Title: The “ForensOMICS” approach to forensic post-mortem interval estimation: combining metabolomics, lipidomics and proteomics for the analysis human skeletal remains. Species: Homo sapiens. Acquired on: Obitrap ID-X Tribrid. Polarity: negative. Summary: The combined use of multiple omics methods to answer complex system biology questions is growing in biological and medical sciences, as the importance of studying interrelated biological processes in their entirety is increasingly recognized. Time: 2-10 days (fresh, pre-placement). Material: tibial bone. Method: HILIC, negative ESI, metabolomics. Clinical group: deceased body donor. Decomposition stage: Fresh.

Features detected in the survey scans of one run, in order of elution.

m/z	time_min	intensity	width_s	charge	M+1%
664.415	7.75	6.2e4	6	-	-
477.342	7.75	4.6e4	38	-	-
845.598	7.76	1.7e5	5	1	46
897.691	7.76	1.3e5	7	-	-
688.390	7.76	1.3e5	102	-	-
734.523	7.76	5.9e4	6	-	-
511.174	7.76	5.1e4	14	-	-
840.568	7.76	3.9e4	6	-	-
889.674	7.77	1.7e5	7	1	65
483.326	7.77	4.9e4	9	-	-
973.658	7.77	4.6e4	6	-	-
439.352	7.77	4.5e4	14	-	-
929.628	7.77	3.8e4	6	-	-
695.544	7.78	1.0e5	5	-	-
742.537	7.79	7.1e4	6	-	-
824.626	7.79	4.7e4	5	-	-
961.734	7.80	2.2e5	20	-	-
915.691	7.80	2.1e5	18	-	-
823.588	7.80	1.7e5	9	1	60
850.607	7.80	1.4e5	6	-	-
977.760	7.80	1.3e5	18	1	57
1044.700	7.80	8.3e4	13	-	-
599.327	7.80	6.2e4	13	-	-
452.311	7.80	5.9e4	46	-	-
985.551	7.80	4.0e4	3	-	-
769.579	7.81	7.8e4	5	-	-
633.341	7.81	3.9e4	13	-	-
861.606	7.82	2.1e5	7	1	74
993.683	7.82	1.4e5	30	1	70
873.673	7.82	1.1e5	14	1	57
917.563	7.82	7.4e4	6	-	-
1119.879	7.82	6.9e4	5	-	-
823.656	7.82	6.3e4	21	-	-
647.535	7.82	4.0e4	6	-	-
625.514	7.83	2.1e5	6	1	34
811.592	7.83	1.8e5	6	1	68
722.501	7.83	1.4e5	5	1	63
767.566	7.83	1.2e5	6	1	60
923.581	7.83	8.6e4	6	1	72
891.690	7.83	7.2e4	9	1	77
789.546	7.83	7.2e4	5	-	-
1035.692	7.83	5.4e4	18	-	-
914.688	7.83	4.3e4	21	-	-
792.571	7.84	1.2e5	6	-	-
416.282	7.84	9.3e4	20	-	-
857.601	7.84	9.1e4	12	-	-
755.565	7.84	7.4e4	4	-	-
708.612	7.84	7.2e4	7	-	-
1038.713	7.84	5.3e4	22	-	-
1023.771	7.84	4.5e4	3	-	-
867.615	7.84	4.3e4	5	-	-
770.584	7.84	4.2e4	4	-	-
809.648	7.84	2.1e5	5	1	50
837.664	7.84	2.0e5	7	-	-
967.679	7.84	1.2e5	7	1	74
962.737	7.84	1.2e5	10	-	-
1053.805	7.84	8.9e4	9	-	-
440.887	7.84	7.9e4	38	-	-
791.563	7.84	5.6e4	9	-	-
582.878	7.84	4.6e4	10	-	-
687.430	7.84	4.4e4	19	-	-
820.597	7.84	4.0e4	7	-	-
777.547	7.84	4.0e4	5	-	-
606.321	7.84	3.9e4	9	-	-
649.371	7.84	3.9e4	6	-	-
849.606	7.85	1.6e5	11	-	-
793.579	7.85	1.4e5	6	1	43
446.904	7.85	1.2e5	24	-	-
1077.696	7.85	7.2e4	11	1	78
827.579	7.85	5.1e4	6	-	-
446.261	7.85	4.7e4	27	-	-
1015.677	7.85	4.4e4	3	-	-
1052.801	7.87	1.9e5	20	-	-
865.674	7.87	9.6e4	6	1	60
1061.710	7.87	8.0e4	22	1	81
452.921	7.87	6.7e4	25	-	-
1103.706	7.87	5.4e4	16	1	71
380.271	7.87	4.6e4	31	-	-
838.666	7.87	4.4e4	6	-	-
795.595	7.88	2.3e5	7	1	51
818.587	7.88	1.7e5	7	1	59
916.693	7.88	1.4e5	18	-	-
607.456	7.88	1.4e5	5	1	42
788.578	7.88	1.2e5	4	-	-
1014.727	7.88	1.1e5	25	-	-
817.578	7.88	1.1e5	6	-	-
1036.807	7.88	9.2e4	20	-	-
904.650	7.88	7.5e4	9	-	-
1181.933	7.88	7.3e4	4	1	94
884.649	7.88	6.5e4	14	-	-
799.607	7.88	5.5e4	9	1	67
815.562	7.88	5.5e4	5	-	-
894.632	7.88	5.4e4	5	-	-
1039.732	7.88	4.7e4	10	-	-
831.558	7.88	4.5e4	10	-	-
862.676	7.89	1.9e5	6	1	53
545.456	7.89	1.2e5	4	1	49
643.374	7.89	8.7e4	29	-	-
1010.795	7.89	6.4e4	7	-	-
893.629	7.89	5.7e4	4	-	-
930.672	7.89	5.6e4	15	-	-
771.551	7.89	5.5e4	4	-	-
871.549	7.89	5.4e4	5	-	-
560.347	7.89	4.5e4	35	-	-
829.641	7.89	4.4e4	4	-	-
887.661	7.89	3.9e4	5	-	-
445.258	7.90	1.3e5	31	-	-
861.678	7.90	8.3e4	6	-	-
1067.850	7.90	5.9e4	3	1	58
865.532	7.90	4.8e4	6	-	-
832.450	7.90	3.9e4	8	-	-
876.624	7.91	1.0e5	10	-	-
1099.685	7.91	9.3e4	10	1	59
906.709	7.91	7.5e4	18	-	-
604.456	7.92	8.5e4	5	-	-
832.630	7.92	6.7e4	6	-	-
1041.689	7.92	6.5e4	8	1	61
623.450	7.92	4.3e4	6	-	-
931.646	7.92	4.0e4	3	-	-
780.597	7.93	1.0e5	6	-	-
1063.724	7.93	9.0e4	13	-	-
1126.704	7.93	8.3e4	12	1	45
356.279	7.93	5.9e4	4	-	-
1073.744	7.93	4.6e4	4	-	-
868.657	7.94	4.4e4	17	-	-
841.640	7.95	1.9e5	6	1	57
1125.701	7.96	1.2e5	14	-	-
832.565	7.97	1.1e5	5	1	45
905.705	7.97	1.1e5	26	-	-
1047.680	7.97	7.5e4	9	1	79
975.674	7.98	1.3e5	2	-	-
514.891	7.98	7.3e4	33	-	-
690.391	7.98	4.5e4	17	-	-
695.544	7.98	1.3e5	5	1	42
815.626	7.98	1.3e5	6	1	42
1124.726	7.98	7.4e4	5	-	-
653.534	7.98	6.2e4	3	-	-
586.496	7.98	6.2e4	5	-	-
772.374	7.98	4.7e4	23	-	-
613.514	7.98	3.9e4	4	-	-
755.565	7.99	5.4e4	2	-	-
1176.757	7.99	4.5e4	6	1	70
858.580	8.00	1.1e5	6	1	54
769.544	8.00	8.5e4	5	1	41
894.671	8.01	1.6e5	36	-	-
923.638	8.01	3.9e4	14	-	-
951.708	8.02	1.2e5	10	1	72
783.559	8.02	6.2e4	5	-	-
693.565	8.02	4.5e4	7	-	-
791.562	8.02	4.0e4	6	-	-
960.681	8.03	1.8e5	19	-	-
652.511	8.03	1.5e5	5	1	35
738.587	8.03	9.2e4	4	-	-
976.676	8.03	8.4e4	14	-	-
623.534	8.03	8.2e4	5	1	59
817.614	8.03	7.7e4	12	1	52
903.691	8.03	7.2e4	17	-	-
1009.790	8.03	6.9e4	17	-	-
1025.687	8.03	5.5e4	31	-	-
933.662	8.04	1.9e5	31	-	-
803.562	8.04	1.7e5	5	-	-
679.549	8.04	1.0e5	5	-	-
952.671	8.04	7.2e4	18	-	-
950.659	8.04	5.3e4	24	-	-
1181.933	8.04	5.2e4	4	-	-
840.612	8.04	4.4e4	4	-	-
1067.849	8.04	4.0e4	3	-	-
765.614	8.04	3.9e4	5	-	-
1001.689	8.05	1.5e5	36	-	-
769.581	8.05	1.4e5	6	1	56
591.460	8.05	5.2e4	5	-	-
750.541	8.05	4.1e4	4	-	-
1150.741	8.06	4.9e4	5	-	-
654.566	8.06	4.0e4	5	-	-
1020.702	8.07	1.7e5	37	-	-
816.609	8.07	1.5e5	6	-	-
1093.862	8.07	6.0e4	4	-	-
1036.694	8.07	5.9e4	5	-	-
809.647	8.07	5.9e4	5	1	61
1001.736	8.07	5.6e4	9	-	-
798.571	8.07	5.0e4	5	-	-
680.552	8.07	4.5e4	6	-	-
832.448	8.07	3.9e4	3	-	-
977.727	8.08	2.0e5	8	1	65
862.675	8.08	2.0e5	6	1	63
1046.717	8.08	1.7e5	30	-	-
934.665	8.08	1.5e5	22	-	-
1035.803	8.08	1.4e5	21	-	-
1196.953	8.08	6.1e4	5	-	-
888.623	8.08	5.0e4	16	-	-
628.550	8.08	4.9e4	4	-	-
482.331	8.08	4.4e4	20	-	-
1072.734	8.08	4.4e4	36	-	-
829.578	8.09	1.8e5	5	1	59
508.874	8.09	6.5e4	16	-	-
799.606	8.09	4.3e4	4	-	-
378.917	8.10	2.0e5	36	-	-
929.682	8.10	1.8e5	8	1	75
944.727	8.10	1.5e5	9	-	-
1081.864	8.10	1.1e5	5	1	58
832.628	8.10	7.1e4	5	-	-
879.549	8.10	6.5e4	5	1	52
893.630	8.10	5.9e4	5	1	85
1039.740	8.10	5.3e4	15	-	-
906.633	8.10	5.2e4	13	-	-
866.596	8.10	5.2e4	18	-	-
649.370	8.10	4.4e4	8	-	-
868.621	8.10	4.3e4	2	-	-
1069.716	8.10	4.0e4	10	-	-
968.684	8.10	4.0e4	4	-	-
367.242	8.11	2.3e5	49	-	-
985.749	8.11	2.0e5	15	1	70
903.652	8.11	1.6e5	8	1	84
970.747	8.11	1.5e5	11	-	-
951.668	8.11	1.1e5	13	-	-
1002.692	8.11	1.0e5	24	-	-
879.616	8.11	8.0e4	22	1	74
821.575	8.11	7.4e4	5	1	51
823.589	8.11	7.1e4	11	-	-
1034.794	8.11	6.0e4	15	-	-
1017.683	8.11	5.6e4	10	-	-
1008.693	8.11	5.5e4	6	1	98
1080.713	8.11	4.6e4	12	-	-
867.613	8.11	4.2e4	12	-	-
687.429	8.11	4.1e4	13	-	-
642.376	8.12	1.7e5	119	-	-
362.939	8.12	5.2e4	35	-	-
790.404	8.12	3.9e4	13	-	-
1016.699	8.13	5.7e4	13	-	-
912.599	8.13	4.6e4	17	-	-
928.677	8.13	4.6e4	9	-	-
1165.256	8.13	4.1e4	4	1	76
811.587	8.14	2.3e5	13	1	55
1042.720	8.14	1.2e5	16	-	-
1012.768	8.14	5.9e4	24	-	-
905.563	8.14	4.1e4	4	-	-
613.514	8.15	2.4e5	5	1	41
664.511	8.15	1.0e5	5	-	-
635.535	8.15	6.8e4	5	-	-
1033.790	8.15	6.6e4	22	-	-
576.861	8.15	4.0e4	26	-	-
710.501	8.16	1.9e5	4	1	54
942.714	8.16	1.7e5	18	-	-
844.597	8.16	1.3e5	5	1	33
855.615	8.16	7.0e4	11	-	-
808.633	8.16	6.0e4	3	-	-
958.697	8.16	4.9e4	16	-	-
536.197	8.16	4.6e4	33	-	-
985.694	8.17	2.3e5	24	1	59
757.560	8.17	5.3e4	8	-	-
1039.705	8.17	5.0e4	4	-	-
911.581	8.17	4.9e4	5	-	-
1026.748	8.17	4.1e4	3	-	-
610.539	8.18	7.2e4	13	1	48
824.626	8.18	5.4e4	16	-	-
1041.717	8.19	1.8e5	15	-	-
511.174	8.19	4.3e4	28	-	-
791.562	8.20	6.5e4	4	1	70
717.566	8.20	5.6e4	6	-	-
828.585	8.20	4.9e4	6	-	-
802.626	8.21	2.2e5	7	-	-
584.524	8.21	2.2e5	5	-	-
769.581	8.21	1.5e5	4	1	54
1028.708	8.21	1.2e5	17	-	-
967.684	8.21	6.3e4	7	1	74
927.657	8.21	5.2e4	3	-	-
618.351	8.21	4.8e4	6	-	-
915.651	8.22	1.4e5	24	-	-
876.625	8.22	1.3e5	9	-	-
783.560	8.22	1.1e5	6	1	51
1015.696	8.22	9.0e4	13	-	-
868.651	8.22	8.3e4	5	-	-
1053.722	8.22	5.9e4	12	1	76
854.601	8.22	5.2e4	14	-	-
759.521	8.22	5.2e4	23	-	-
709.560	8.23	2.2e5	5	1	59
563.339	8.23	1.4e5	5	1	45
609.345	8.23	6.6e4	6	-	-
873.566	8.23	6.4e4	5	-	-
786.571	8.23	4.7e4	5	-	-
874.574	8.24	1.2e5	5	-	-
879.549	8.24	6.9e4	5	1	61
1039.716	8.24	6.4e4	3	-	-
890.673	8.24	6.1e4	3	-	-
861.643	8.24	5.5e4	3	-	-
827.582	8.24	5.4e4	8	-	-
813.611	8.24	5.3e4	3	-	-
860.625	8.24	4.4e4	3	-	-
795.559	8.25	1.5e5	6	1	69
895.645	8.25	7.7e4	8	1	82
570.337	8.25	7.0e4	5	-	-
1069.866	8.25	6.4e4	3	-	-
867.548	8.25	6.2e4	5	-	-
1081.865	8.25	5.4e4	4	-	-
610.347	8.25	4.3e4	3	-	-
875.622	8.26	2.1e5	9	-	-
494.359	8.26	1.8e5	130	-	-
785.568	8.26	9.0e4	6	-	-
1183.951	8.26	8.6e4	5	1	90
1070.868	8.26	7.5e4	2	-	-
885.565	8.26	7.0e4	6	-	-
1195.950	8.26	6.7e4	3	1	102
773.568	8.26	6.7e4	3	1	53
1101.699	8.26	6.5e4	16	-	-
622.539	8.26	6.1e4	5	-	-
906.668	8.26	6.0e4	5	-	-
953.760	8.26	5.9e4	4	-	-
887.622	8.26	5.6e4	20	-	-
1108.884	8.26	4.7e4	3	-	-
531.371	8.26	4.4e4	16	-	-
520.391	8.26	4.0e4	5	-	-
897.628	8.27	1.9e5	6	-	-
901.638	8.27	1.8e5	14	1	58
907.721	8.27	1.2e5	19	1	56
882.634	8.27	1.1e5	18	-	-
1064.727	8.27	7.5e4	8	-	-
853.599	8.27	7.3e4	10	-	-
826.566	8.27	5.3e4	5	-	-
754.548	8.27	4.6e4	50	-	-
821.571	8.27	1.9e5	6	1	60
933.583	8.27	6.3e4	5	1	50
878.592	8.27	5.3e4	6	-	-
744.597	8.27	4.5e4	5	-	-
1169.926	8.27	4.3e4	5	-	-
782.583	8.28	6.8e4	5	-	-
845.600	8.28	6.2e4	5	-	-
853.638	8.28	4.6e4	5	-	-
905.564	8.28	4.6e4	5	-	-
961.551	8.29	1.4e5	6	1	69
793.595	8.29	8.6e4	4	-	-
827.639	8.29	6.5e4	7	1	75
967.569	8.29	6.4e4	6	-	-
965.611	8.29	4.3e4	5	-	-
823.588	8.30	1.2e5	8	1	56
1063.738	8.30	8.9e4	6	-	-
948.659	8.30	8.6e4	6	-	-
958.696	8.30	7.6e4	8	-	-
939.599	8.30	7.2e4	5	1	48
861.576	8.30	6.2e4	6	-	-
979.776	8.30	4.3e4	8	-	-
473.398	8.31	2.3e5	6	1	44
781.580	8.31	1.7e5	4	-	-
881.633	8.31	1.6e5	25	-	-
1167.920	8.31	1.3e5	5	1	75
743.600	8.31	1.1e5	5	-	-
848.628	8.31	9.8e4	12	-	-
877.593	8.31	8.6e4	5	-	-
905.632	8.31	8.3e4	22	-	-
689.392	8.31	8.2e4	30	-	-
758.668	8.31	5.7e4	5	-	-
823.663	8.31	3.9e4	11	-	-
757.677	8.32	1.1e5	5	-	-
769.612	8.32	1.0e5	8	1	55
1074.750	8.32	8.4e4	37	-	-
968.575	8.32	6.5e4	6	-	-
927.664	8.32	5.9e4	8	-	-
713.413	8.32	4.6e4	41	-	-
909.704	8.32	4.4e4	8	-	-
1102.704	8.32	4.3e4	5	-	-
793.635	8.33	1.1e5	4	-	-
795.632	8.33	1.1e5	5	1	49
941.668	8.33	9.8e4	22	-	-
1127.716	8.33	7.7e4	13	-	-
986.619	8.33	6.7e4	7	-	-
985.612	8.33	6.5e4	7	-	-
921.583	8.33	6.4e4	3	-	-
931.645	8.33	6.3e4	12	-	-
1041.757	8.33	5.6e4	5	-	-
913.606	8.33	4.3e4	8	-	-
987.565	8.34	9.8e4	6	1	50
891.691	8.34	8.8e4	4	1	86
1194.938	8.34	8.6e4	5	-	-
873.646	8.34	6.9e4	5	1	75
690.390	8.34	4.1e4	17	-	-
852.655	8.35	1.7e5	5	1	46
789.553	8.35	1.3e5	4	-	-
845.629	8.35	1.2e5	4	1	56
828.600	8.35	6.9e4	4	-	-
997.770	8.35	6.8e4	12	1	57
850.642	8.35	5.2e4	9	-	-
840.625	8.36	1.9e5	8	-	-
929.702	8.36	1.3e5	17	1	59
848.584	8.36	7.5e4	16	-	-
1079.719	8.36	5.4e4	3	-	-
787.606	8.37	1.3e5	5	-	-
811.586	8.37	1.2e5	3	-	-
954.729	8.37	7.7e4	8	-	-
1071.732	8.37	6.4e4	15	-	-
985.741	8.37	5.7e4	4	-	-
819.611	8.37	4.6e4	5	-	-
932.646	8.37	4.5e4	4	-	-
926.654	8.37	4.3e4	8	-	-
764.578	8.38	2.2e5	3	-	-
929.674	8.38	8.4e4	17	-	-
965.611	8.38	7.5e4	5	-	-
820.625	8.38	5.4e4	5	-	-
655.494	8.39	9.5e4	4	1	38
1055.734	8.39	9.0e4	15	-	-
885.656	8.39	7.5e4	15	-	-
935.722	8.39	7.3e4	6	-	-
